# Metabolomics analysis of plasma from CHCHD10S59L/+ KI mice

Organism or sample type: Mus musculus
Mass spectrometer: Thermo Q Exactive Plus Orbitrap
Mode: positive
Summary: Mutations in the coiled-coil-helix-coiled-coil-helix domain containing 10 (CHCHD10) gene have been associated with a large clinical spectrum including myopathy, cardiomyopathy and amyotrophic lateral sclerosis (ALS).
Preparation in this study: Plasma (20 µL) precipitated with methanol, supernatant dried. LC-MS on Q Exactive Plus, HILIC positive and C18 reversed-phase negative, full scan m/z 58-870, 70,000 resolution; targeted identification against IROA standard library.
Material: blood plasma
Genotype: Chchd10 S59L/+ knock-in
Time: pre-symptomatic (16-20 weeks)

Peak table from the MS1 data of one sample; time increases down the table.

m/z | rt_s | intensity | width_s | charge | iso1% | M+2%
795.613 | 416 | 9.2e5 | 4 | - | - | -
104.053 | 416 | 2.0e6 | 6 | - | - | -
227.969 | 416 | 7.3e5 | 6 | - | - | -
797.627 | 416 | 5.8e5 | 3 | - | - | -
837.621 | 416 | 4.8e5 | 7 | 1 | 77 | -
98.985 | 416 | 4.6e5 | 3 | - | - | -
58.066 | 417 | 1.5e6 | 2 | 1 | 7 | -
122.097 | 417 | 1.3e6 | 4 | - | - | -
102.056 | 417 | 3.8e5 | 10 | - | - | -
792.593 | 417 | 1.6e6 | 4 | 1 | 48 | -
59.074 | 417 | 5.3e5 | 3 | - | - | -
125.000 | 417 | 5.1e5 | 2 | - | - | -
118.087 | 418 | 2.0e6 | 1 | - | - | -
796.588 | 418 | 2.3e6 | 4 | 1 | 50 | -
61.041 | 418 | 6.3e5 | 3 | - | - | -
834.546 | 418 | 4.8e5 | 4 | 1 | 47 | 24
209.997 | 418 | 3.9e5 | 6 | - | - | -
478.294 | 418 | 1.1e6 | 5 | 1 | 26 | -
98.985 | 418 | 6.4e5 | 3 | - | - | -
76.083 | 418 | 5.9e5 | 6 | - | - | -
794.571 | 418 | 3.7e5 | 4 | 1 | 46 | -
828.554 | 418 | 8.7e5 | 4 | 1 | 49 | 60
58.066 | 419 | 1.2e6 | 2 | - | - | -
258.900 | 419 | 7.4e5 | 5 | - | - | -
264.845 | 419 | 5.2e5 | 5 | - | - | -
313.853 | 419 | 3.7e5 | 2 | - | - | -
125.000 | 421 | 6.8e5 | 3 | - | - | -
454.294 | 421 | 1.5e6 | 5 | 1 | 24 | -
98.985 | 421 | 6.4e5 | 2 | - | - | -
122.097 | 421 | 1.5e6 | 7 | - | - | -
850.575 | 421 | 1.3e6 | 4 | 1 | 56 | -
86.061 | 421 | 6.4e5 | 24 | - | - | -
61.041 | 422 | 5.5e5 | 3 | - | - | -
260.186 | 422 | 1.6e6 | 6 | - | - | -
237.088 | 422 | 7.2e5 | 5 | 1 | 11 | -
800.656 | 422 | 9.3e5 | 3 | 1 | 50 | -
838.575 | 422 | 6.7e5 | 3 | 1 | 45 | 47
802.670 | 422 | 5.6e5 | 5 | 1 | 44 | 18
834.588 | 423 | 1.7e6 | 4 | 1 | 46 | 24
802.629 | 423 | 1.0e6 | 4 | 1 | 41 | -
768.557 | 423 | 4.9e5 | 3 | 1 | 54 | -
742.578 | 423 | 4.6e5 | 4 | 1 | 54 | -
744.592 | 423 | 3.7e5 | 3 | 1 | 42 | -
118.087 | 424 | 2.2e6 | 10 | - | - | -
106.087 | 424 | 1.9e6 | 58 | - | - | -
83.061 | 424 | 1.2e6 | 6 | - | - | -
798.603 | 424 | 1.2e6 | 5 | - | - | -
88.076 | 424 | 1.1e6 | 13 | - | - | -
827.570 | 424 | 1.4e6 | 6 | 1 | 35 | 12
98.985 | 424 | 9.6e5 | 1 | - | - | -
799.607 | 425 | 6.5e5 | 4 | - | - | -
832.572 | 425 | 4.3e5 | 6 | 1 | 55 | -
144.066 | 425 | 1.4e6 | 18 | - | - | -
173.092 | 425 | 4.8e5 | 10 | - | - | -
172.134 | 425 | 4.7e5 | 35 | - | - | -
88.076 | 426 | 1.2e6 | 3 | - | - | -
798.566 | 426 | 5.5e5 | 4 | - | - | -
144.066 | 426 | 1.5e6 | 1 | 1 | 7 | -
170.118 | 427 | 4.5e5 | 9 | - | - | -
774.639 | 427 | 1.0e6 | 3 | 1 | 32 | 13
770.609 | 427 | 6.7e5 | 3 | 1 | 49 | -
772.624 | 428 | 1.8e6 | 4 | 1 | 57 | -
804.554 | 428 | 5.1e5 | 4 | 1 | 68 | -
76.077 | 428 | 1.3e6 | 3 | - | - | -
118.087 | 429 | 2.4e6 | 1 | - | - | -
770.572 | 429 | 2.0e6 | 4 | 1 | 48 | -
810.545 | 429 | 1.2e6 | 3 | 1 | 48 | 59
381.252 | 429 | 9.6e5 | 3 | 1 | 21 | -
286.177 | 429 | 4.7e5 | 7 | - | - | -
344.300 | 429 | 4.5e5 | 3 | - | - | -
122.097 | 429 | 1.5e6 | 32 | - | - | -
114.092 | 429 | 6.2e5 | 20 | - | - | -
240.233 | 429 | 4.2e5 | 3 | - | - | -
151.116 | 429 | 7.4e5 | 16 | - | - | -
807.560 | 429 | 2.0e6 | 5 | - | - | -
343.296 | 429 | 1.9e6 | 3 | - | - | -
149.101 | 430 | 9.7e5 | 65 | - | - | -
192.069 | 430 | 4.7e5 | 12 | - | - | -
112.076 | 430 | 6.6e5 | 30 | - | - | -
98.985 | 431 | 1.8e6 | 6 | - | - | -
88.076 | 431 | 1.0e6 | 2 | - | - | -
74.061 | 431 | 5.0e5 | 20 | - | - | -
150.059 | 431 | 6.0e5 | 5 | - | - | -
158.118 | 431 | 4.1e5 | 18 | - | - | -
759.113 | 431 | 3.8e5 | 3 | 1 | 49 | -
144.066 | 431 | 1.7e6 | 26 | - | - | -
827.601 | 432 | 3.9e5 | 5 | 1 | 66 | -
758.026 | 432 | 7.3e5 | 2 | 1 | 42 | -
864.516 | 432 | 5.9e5 | 6 | - | - | -
764.601 | 432 | 4.9e5 | 4 | - | - | -
58.065 | 432 | 4.3e5 | 2 | - | - | -
820.552 | 432 | 9.0e5 | 3 | - | - | -
83.061 | 433 | 1.0e6 | 2 | - | - | -
391.285 | 433 | 3.7e5 | 22 | - | - | -
746.608 | 433 | 2.5e6 | 3 | 1 | 52 | 17
759.134 | 433 | 4.6e5 | 3 | - | - | -
822.604 | 433 | 3.7e5 | 2 | - | - | -
744.593 | 433 | 2.1e6 | 3 | 1 | 46 | -
856.572 | 433 | 5.8e5 | 4 | - | - | -
821.555 | 433 | 4.8e5 | 4 | - | - | -
824.582 | 433 | 4.8e5 | 8 | - | - | -
794.511 | 434 | 8.4e5 | 4 | 1 | 52 | -
61.041 | 434 | 7.2e5 | 12 | - | - | -
826.599 | 434 | 6.4e5 | 5 | - | - | -
804.606 | 434 | 5.7e5 | 4 | 1 | 33 | -
842.593 | 434 | 5.0e5 | 8 | - | - | -
328.140 | 434 | 4.1e5 | 21 | - | - | -
88.076 | 434 | 1.1e6 | 3 | - | - | -
83.061 | 434 | 1.4e6 | 2 | - | - | -
748.585 | 435 | 6.2e5 | 3 | 1 | 41 | -
72.082 | 435 | 5.3e5 | 2 | - | - | -
782.513 | 435 | 4.7e5 | 2 | 1 | 53 | -
754.539 | 435 | 4.1e5 | 3 | 1 | 46 | -
770.512 | 435 | 1.6e6 | 3 | 1 | 40 | -
822.566 | 435 | 1.1e6 | 5 | - | - | -
855.536 | 435 | 4.6e5 | 4 | 1 | 36 | -
836.518 | 435 | 5.1e5 | 4 | - | - | -
122.925 | 436 | 8.6e5 | 19 | - | - | -
838.535 | 436 | 1.2e6 | 4 | 1 | 49 | -
854.533 | 436 | 1.0e6 | 4 | - | - | -
400.795 | 436 | 3.7e5 | 4 | 2 | 56 | -
823.570 | 436 | 4.8e5 | 7 | - | - | -
772.527 | 437 | 2.1e6 | 4 | - | - | -
730.541 | 437 | 1.3e6 | 4 | 1 | 43 | -
736.578 | 437 | 1.9e6 | 4 | 1 | 19 | 3
773.530 | 438 | 9.5e5 | 3 | - | - | -
355.203 | 438 | 4.3e5 | 4 | 1 | 26 | -
796.553 | 438 | 2.3e6 | 4 | 1 | 49 | -
112.896 | 438 | 7.6e5 | 9 | - | - | -
720.592 | 439 | 6.8e5 | 3 | 1 | 46 | 11
61.041 | 439 | 5.2e5 | 2 | - | - | -
114.092 | 439 | 4.9e5 | 4 | - | - | -
828.542 | 439 | 1.8e6 | 4 | 1 | 52 | -
812.550 | 439 | 1.5e6 | 5 | 1 | 50 | -
720.556 | 439 | 6.0e5 | 3 | 1 | 49 | 12
802.562 | 439 | 4.4e5 | 3 | 1 | 61 | -
74.097 | 440 | 6.1e5 | 7 | - | - | -
786.567 | 440 | 5.8e5 | 4 | 1 | 55 | -
838.565 | 440 | 4.9e5 | 11 | - | - | -
413.803 | 440 | 3.7e5 | 4 | 2 | 48 | -
392.797 | 441 | 1.2e6 | 7 | 2 | 49 | -
86.061 | 441 | 5.7e5 | 2 | - | - | -
391.789 | 441 | 4.0e5 | 5 | - | - | -
74.097 | 441 | 5.7e5 | 2 | - | - | -
138.055 | 441 | 1.2e6 | 5 | 1 | 8 | -
61.041 | 442 | 5.0e5 | 3 | - | - | -
706.540 | 442 | 1.7e6 | 3 | 1 | 39 | 10
794.534 | 442 | 1.5e6 | 5 | - | - | -
114.092 | 443 | 5.3e5 | 2 | - | - | -
294.155 | 443 | 1.6e6 | 22 | - | - | -
795.537 | 443 | 7.7e5 | 4 | - | - | -
770.536 | 443 | 6.3e5 | 6 | 1 | 50 | -
386.779 | 443 | 6.1e5 | 5 | 2 | 51 | -
61.041 | 444 | 4.9e5 | 2 | - | - | -
188.069 | 445 | 5.6e5 | 4 | 1 | 12 | 10
280.155 | 445 | 7.5e5 | 5 | 1 | 15 | -
172.095 | 445 | 2.2e6 | 4 | 1 | 6 | -
276.145 | 445 | 1.3e6 | 24 | - | - | -
810.531 | 447 | 9.0e5 | 7 | 1 | 45 | -
112.896 | 447 | 7.3e5 | 11 | - | - | -
842.594 | 447 | 4.3e5 | 4 | 1 | 50 | -
115.087 | 447 | 4.0e5 | 6 | - | - | -
812.519 | 447 | 1.4e6 | 3 | 1 | 43 | 17
756.556 | 447 | 1.1e6 | 5 | 1 | 45 | -
786.531 | 448 | 1.2e6 | 5 | 1 | 51 | -
86.909 | 448 | 9.7e5 | 6 | - | - | -
74.097 | 448 | 7.1e5 | 12 | - | - | -
832.571 | 448 | 4.7e5 | 21 | - | - | -
84.912 | 448 | 2.3e6 | 7 | - | - | -
86.061 | 448 | 5.9e5 | 4 | - | - | -
61.041 | 449 | 5.0e5 | 6 | - | - | -
840.577 | 449 | 5.5e5 | 8 | 1 | 57 | -
856.546 | 450 | 5.4e5 | 6 | 1 | 51 | -
830.557 | 450 | 1.2e6 | 18 | 1 | 49 | -
777.585 | 450 | 3.9e5 | 8 | 1 | 28 | -
816.577 | 451 | 2.5e6 | 8 | 1 | 44 | -
100.076 | 451 | 4.6e5 | 46 | - | - | -
748.515 | 452 | 3.7e5 | 3 | 1 | 34 | -
61.041 | 452 | 5.3e5 | 5 | - | - | -
321.218 | 453 | 6.2e5 | 6 | 1 | 25 | -
826.528 | 453 | 6.7e5 | 5 | 1 | 49 | -
273.218 | 453 | 5.7e5 | 6 | 1 | 14 | -
804.578 | 453 | 4.7e5 | 5 | 1 | 42 | -
814.563 | 453 | 2.3e6 | 6 | - | - | -
842.524 | 453 | 4.7e5 | 4 | 1 | 47 | -
96.081 | 454 | 5.5e5 | 6 | - | - | -
178.024 | 454 | 8.5e5 | 7 | - | - | -
650.478 | 454 | 4.0e5 | 3 | 1 | 38 | -
804.541 | 455 | 1.2e6 | 10 | 1 | 50 | -
162.050 | 455 | 1.4e6 | 7 | - | - | -
86.097 | 455 | 5.9e5 | 1 | - | - | -
404.298 | 455 | 4.0e5 | 6 | 2 | 57 | -
802.526 | 455 | 7.8e5 | 8 | - | - | -
806.556 | 456 | 5.4e5 | 12 | 1 | 60 | -
793.572 | 456 | 6.1e5 | 6 | - | - | -
496.318 | 457 | 5.6e5 | 3 | 1 | 30 | -
803.529 | 457 | 3.7e5 | 9 | - | - | -
856.575 | 457 | 4.2e5 | 5 | 1 | 52 | -
518.300 | 457 | 3.9e5 | 3 | 1 | 35 | -
567.239 | 458 | 1.7e6 | 5 | 1 | 31 | 6
154.098 | 458 | 8.2e5 | 5 | 1 | 8 | -
720.484 | 458 | 7.5e5 | 4 | 1 | 39 | 13
86.097 | 459 | 1.4e6 | 7 | - | - | -
503.397 | 460 | 3.7e5 | 4 | 1 | 49 | -
746.499 | 460 | 5.8e5 | 4 | 1 | 42 | -
714.473 | 462 | 8.0e5 | 4 | 1 | 41 | -
131.082 | 462 | 2.3e6 | 8 | 1 | 6 | -
622.446 | 462 | 6.4e5 | 3 | 1 | 40 | 9
380.257 | 462 | 5.0e5 | 4 | 1 | 17 | -
692.452 | 462 | 6.2e5 | 5 | 1 | 41 | 10
83.061 | 464 | 1.9e6 | 48 | - | - | -
484.316 | 464 | 1.2e6 | 4 | 1 | 27 | 5
500.290 | 464 | 7.2e5 | 4 | 1 | 27 | 6
462.334 | 464 | 6.7e5 | 4 | 1 | 31 | -
828.543 | 465 | 1.5e6 | 6 | 1 | 46 | -
708.484 | 466 | 1.3e6 | 4 | 1 | 40 | 12
112.076 | 467 | 5.6e5 | 6 | - | - | -
728.488 | 467 | 4.6e5 | 4 | 1 | 40 | 26
704.488 | 467 | 7.8e5 | 4 | - | - | -
374.281 | 468 | 9.0e5 | 4 | 1 | 25 | -
718.468 | 468 | 9.1e5 | 5 | 1 | 44 | -
374.209 | 470 | 5.4e5 | 4 | 1 | 33 | 7
567.239 | 470 | 4.8e5 | 6 | 1 | 29 | -
282.120 | 471 | 1.9e6 | 5 | 1 | 12 | -
240.102 | 471 | 5.5e5 | 4 | 1 | 17 | -
686.442 | 472 | 9.8e5 | 4 | 1 | 45 | -
704.452 | 472 | 6.1e5 | 7 | 1 | 45 | -
200.090 | 473 | 3.7e5 | 21 | - | - | -
806.557 | 474 | 8.0e5 | 5 | 1 | 46 | -
278.187 | 474 | 5.0e5 | 5 | 1 | 19 | -
172.095 | 474 | 5.1e5 | 16 | 1 | 8 | -
470.300 | 475 | 3.8e5 | 4 | 1 | 24 | -
688.457 | 475 | 6.1e5 | 6 | 1 | 43 | -
716.429 | 476 | 7.5e5 | 4 | 1 | 39 | 12
706.468 | 476 | 4.4e5 | 4 | - | - | -
690.473 | 476 | 1.1e6 | 5 | 1 | 40 | -
680.452 | 477 | 2.4e6 | 4 | - | - | -
700.456 | 478 | 1.3e6 | 5 | 1 | 37 | -
681.455 | 478 | 9.5e5 | 4 | 1 | 22 | -
61.041 | 478 | 4.9e5 | 2 | - | - | -
676.457 | 479 | 2.3e6 | 5 | 1 | 40 | -
74.097 | 479 | 1.1e6 | 26 | - | - | -
122.097 | 480 | 1.5e6 | 25 | - | - | -
674.441 | 480 | 6.5e5 | 5 | - | - | -
194.139 | 480 | 6.0e5 | 3 | - | - | -
58.066 | 480 | 5.0e5 | 1 | - | - | -
758.572 | 481 | 7.5e5 | 1 | 1 | 43 | 27
786.604 | 481 | 4.0e5 | 2 | - | - | -
88.076 | 481 | 1.6e6 | 47 | 1 | 6 | -
86.061 | 481 | 1.1e6 | 17 | - | - | -
106.087 | 481 | 1.9e6 | 111 | - | - | -
74.061 | 482 | 3.8e5 | 36 | - | - | -
104.080 | 483 | 2.2e6 | 1 | 1 | 8 | -
58.066 | 483 | 2.2e6 | 2 | - | - | -
313.213 | 483 | 7.1e5 | 4 | - | - | -
104.078 | 483 | 6.8e5 | 1 | - | - | -
104.085 | 483 | 3.7e5 | 5 | - | - | -
104.137 | 483 | 1.6e6 | 2 | - | - | -
59.074 | 484 | 5.4e5 | 2 | - | - | -
106.114 | 484 | 1.1e6 | 6 | - | - | -
61.041 | 484 | 6.1e5 | 11 | - | - | -
58.066 | 484 | 2.5e6 | 4 | - | - | -
114.092 | 484 | 6.3e5 | 52 | - | - | -
207.207 | 484 | 5.0e5 | 4 | - | - | -
243.184 | 485 | 7.4e5 | 3 | - | - | -
149.024 | 485 | 4.6e5 | 57 | - | - | -
128.071 | 485 | 2.0e6 | 195 | - | - | -
72.082 | 485 | 8.8e5 | 1 | - | - | -
83.061 | 485 | 1.5e6 | 4 | - | - | -
59.074 | 485 | 6.7e5 | 3 | - | - | -
734.498 | 485 | 4.8e5 | 3 | - | - | -
88.076 | 486 | 1.6e6 | 3 | - | - | -
786.603 | 486 | 5.1e5 | 2 | - | - | -
664.420 | 486 | 6.8e5 | 9 | 1 | 42 | -
122.097 | 486 | 1.6e6 | 9 | - | - | -
271.202 | 488 | 3.9e5 | 3 | - | - | -
126.092 | 488 | 5.4e5 | 5 | - | - | -
694.468 | 488 | 2.3e6 | 4 | 1 | 37 | 11
674.442 | 488 | 1.1e6 | 6 | - | - | -
686.440 | 488 | 5.7e5 | 5 | - | - | -
307.202 | 489 | 5.1e5 | 4 | 1 | 24 | -
716.451 | 489 | 4.9e5 | 9 | 1 | 65 | -
718.467 | 489 | 4.7e5 | 5 | - | - | -
143.118 | 489 | 4.8e5 | 5 | - | - | -
675.445 | 490 | 4.7e5 | 6 | - | - | -
664.456 | 490 | 2.6e6 | 5 | 1 | 37 | -
662.441 | 490 | 2.5e6 | 4 | 1 | 45 | -
672.423 | 490 | 2.2e6 | 5 | 1 | 38 | -
688.397 | 490 | 1.7e6 | 5 | 1 | 39 | 15
104.080 | 490 | 6.0e5 | 2 | - | - | -
281.143 | 491 | 3.9e5 | 11 | - | - | -
72.082 | 491 | 1.2e6 | 22 | - | - | -
758.573 | 491 | 5.1e5 | 1 | 1 | 44 | -
786.604 | 491 | 4.6e5 | 1 | 1 | 41 | -
302.122 | 492 | 8.3e5 | 12 | - | - | -
318.096 | 492 | 4.6e5 | 11 | - | - | -
692.452 | 492 | 7.0e5 | 6 | 1 | 42 | -
94.066 | 492 | 6.0e5 | 3 | 1 | 11 | -
287.197 | 492 | 5.8e5 | 4 | - | - | -
678.473 | 493 | 5.1e5 | 5 | - | - | -
104.071 | 494 | 1.8e6 | 5 | 1 | 6 | -
230.089 | 494 | 3.7e5 | 6 | - | - | -
648.426 | 494 | 4.1e5 | 6 | - | - | -
224.113 | 495 | 5.8e5 | 8 | 1 | 9 | -
594.415 | 495 | 4.6e5 | 4 | 1 | 28 | -
246.095 | 495 | 3.7e5 | 7 | - | - | -
680.452 | 495 | 6.2e5 | 4 | 1 | 37 | 10
180.102 | 495 | 4.1e5 | 4 | - | - | -
688.457 | 496 | 1.6e6 | 4 | 1 | 39 | -
470.300 | 496 | 7.2e5 | 4 | 1 | 25 | -
448.318 | 496 | 5.6e5 | 5 | 1 | 28 | -
676.457 | 496 | 4.1e5 | 5 | 1 | 43 | -
746.463 | 496 | 5.0e5 | 7 | 1 | 47 | -
61.041 | 497 | 5.6e5 | 4 | - | - | -
636.389 | 497 | 1.7e6 | 6 | 1 | 35 | 8
74.061 | 498 | 4.7e5 | 11 | - | - | -
706.468 | 498 | 1.2e6 | 5 | 1 | 47 | 11
660.426 | 498 | 7.0e5 | 5 | 1 | 37 | -
650.405 | 498 | 5.2e5 | 4 | - | - | -
61.041 | 499 | 5.2e5 | 1 | - | - | -
61.041 | 500 | 5.0e5 | 4 | - | - | -
688.420 | 500 | 1.3e6 | 4 | 1 | 34 | -
184.074 | 500 | 8.4e5 | 7 | - | - | -
704.392 | 500 | 6.1e5 | 3 | 1 | 33 | -
187.108 | 500 | 5.6e5 | 5 | - | - | -
691.440 | 501 | 4.1e5 | 8 | - | - | -
833.654 | 501 | 5.6e5 | 4 | - | - | -
74.097 | 501 | 2.2e6 | 11 | 1 | 5 | -
646.410 | 502 | 1.9e6 | 6 | 1 | 34 | -
690.437 | 502 | 1.1e6 | 8 | - | - | -
662.429 | 502 | 9.3e5 | 4 | 1 | 44 | -
684.412 | 502 | 9.1e5 | 4 | 1 | 41 | -
835.669 | 502 | 5.8e5 | 4 | 1 | 51 | 12
678.473 | 502 | 3.9e5 | 5 | 1 | 34 | -
799.672 | 502 | 8.8e5 | 6 | - | - | -
674.382 | 502 | 6.5e5 | 5 | - | - | -
658.408 | 503 | 9.6e5 | 5 | 1 | 39 | -
704.452 | 503 | 8.9e5 | 5 | 1 | 43 | -
809.656 | 503 | 7.0e5 | 4 | - | - | -
800.675 | 503 | 5.2e5 | 5 | - | - | -
114.092 | 503 | 5.9e5 | 16 | - | - | -
650.441 | 504 | 6.6e5 | 6 | - | - | -
158.093 | 504 | 5.6e5 | 4 | - | - | -
88.076 | 505 | 1.6e6 | 24 | - | - | -
785.656 | 505 | 1.4e6 | 6 | 1 | 49 | 27
674.441 | 505 | 5.9e5 | 5 | 1 | 38 | -
105.111 | 506 | 4.4e5 | 11 | - | - | -
208.118 | 507 | 5.4e5 | 8 | - | - | -
230.089 | 507 | 4.8e5 | 5 | 1 | 16 | -
83.061 | 508 | 2.0e6 | 22 | - | - | -
652.420 | 508 | 1.7e6 | 3 | 1 | 39 | 11
160.154 | 508 | 1.4e6 | 1 | - | - | -
674.403 | 508 | 7.8e5 | 4 | 1 | 37 | -
58.066 | 508 | 5.6e5 | 1 | - | - | -
719.435 | 508 | 4.9e5 | 5 | 1 | 36 | -
84.045 | 508 | 4.7e5 | 2 | - | - | -
690.377 | 508 | 4.3e5 | 3 | - | - | -
566.383 | 508 | 8.2e5 | 3 | 1 | 36 | -
783.641 | 508 | 4.5e5 | 4 | 1 | 51 | -
162.138 | 509 | 1.1e6 | 5 | - | - | -
682.408 | 509 | 1.0e6 | 4 | 1 | 41 | 12
101.060 | 509 | 6.5e5 | 2 | - | - | -
84.045 | 509 | 5.6e5 | 3 | - | - | -
662.405 | 510 | 1.3e6 | 4 | 1 | 39 | -
718.432 | 510 | 1.1e6 | 6 | - | - | -
58.066 | 510 | 7.4e5 | 2 | - | - | -
700.360 | 510 | 3.7e5 | 3 | - | - | -
164.030 | 510 | 2.3e6 | 7 | - | - | -
180.004 | 510 | 1.3e6 | 8 | - | - | -
161.131 | 510 | 9.3e5 | 5 | - | - | -
698.381 | 510 | 7.7e5 | 4 | 1 | 37 | -
86.061 | 510 | 6.8e5 | 23 | - | - | -
61.041 | 510 | 6.1e5 | 13 | - | - | -
305.070 | 510 | 4.7e5 | 4 | - | - | -
321.044 | 510 | 3.9e5 | 6 | - | - | -
238.111 | 510 | 5.4e5 | 5 | - | - | -
633.398 | 511 | 7.6e5 | 4 | - | - | -
572.336 | 511 | 5.6e5 | 3 | - | - | -
670.407 | 511 | 4.6e5 | 4 | - | - | -
670.349 | 511 | 4.3e5 | 3 | - | - | -
112.076 | 511 | 6.7e5 | 48 | - | - | -
649.429 | 511 | 6.7e5 | 4 | - | - | -
654.377 | 511 | 4.0e5 | 3 | 1 | 46 | -
160.080 | 512 | 4.7e5 | 3 | - | - | -
648.425 | 512 | 1.8e6 | 5 | - | - | -
632.394 | 512 | 1.7e6 | 4 | - | - | -
662.436 | 512 | 4.0e5 | 7 | - | - | -
83.061 | 512 | 1.9e6 | 27 | - | - | -
704.415 | 512 | 8.1e5 | 9 | 1 | 43 | -
757.625 | 512 | 7.8e5 | 3 | 1 | 49 | 30
624.422 | 512 | 7.2e5 | 4 | - | - | -
661.373 | 512 | 4.9e5 | 3 | - | - | -
645.401 | 513 | 2.0e6 | 3 | - | - | -
623.418 | 513 | 1.8e6 | 5 | - | - | -
114.067 | 513 | 4.9e5 | 90 | - | - | -
144.102 | 514 | 5.6e5 | 6 | 1 | 9 | -
120.102 | 514 | 4.6e5 | 7 | - | - | -
138.069 | 514 | 3.9e5 | 5 | - | - | -
648.389 | 514 | 6.0e5 | 6 | 1 | 37 | 18
705.593 | 515 | 4.4e5 | 4 | 1 | 38 | 10
